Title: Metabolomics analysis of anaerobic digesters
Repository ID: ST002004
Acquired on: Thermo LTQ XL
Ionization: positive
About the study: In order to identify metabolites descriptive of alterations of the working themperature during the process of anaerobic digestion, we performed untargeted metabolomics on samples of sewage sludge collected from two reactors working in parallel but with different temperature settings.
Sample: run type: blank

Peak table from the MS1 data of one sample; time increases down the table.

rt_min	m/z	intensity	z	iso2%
15.21	89.465	1.2e4	-	-
15.21	193.903	1.0e4	-	-
15.21	353.058	9.8e3	-	-
15.23	129.491	3.6e4	-	-
15.23	325.069	1.8e4	-	-
15.23	196.907	1.8e4	-	-
15.23	163.133	1.5e4	-	-
15.23	324.384	1.3e4	-	-
15.23	391.284	1.2e4	-	-
15.23	232.520	1.1e4	-	-
15.23	102.034	9.9e3	-	-
15.24	325.073	2.8e4	-	-
15.24	266.961	2.7e4	-	-
15.24	304.907	2.5e4	-	-
15.24	402.850	2.2e4	-	-
15.24	324.061	1.8e4	-	-
15.24	433.902	1.5e4	-	-
15.24	256.460	1.4e4	-	-
15.26	208.558	2.1e4	-	-
15.27	130.492	3.6e5	-	-
15.27	206.939	5.5e4	-	-
15.27	187.944	2.7e4	-	-
15.27	118.984	2.2e4	-	-
15.27	326.066	2.2e4	-	-
15.27	324.883	2.0e4	-	-
15.27	286.105	1.8e4	-	-
15.27	163.968	1.4e4	-	-
15.27	139.999	1.1e4	-	-
15.29	149.117	1.1e4	-	-
15.29	135.101	1.1e4	-	-
15.30	195.905	1.5e4	-	-
15.30	108.978	1.4e4	-	-
15.30	101.071	1.3e4	-	-
15.30	166.116	1.3e4	-	-
15.30	354.560	1.2e4	-	-
15.30	291.895	1.2e4	-	-
15.30	149.023	1.1e4	-	-
15.30	158.154	1.0e4	-	-
15.31	326.068	3.1e4	-	-
15.31	202.499	1.9e4	-	-
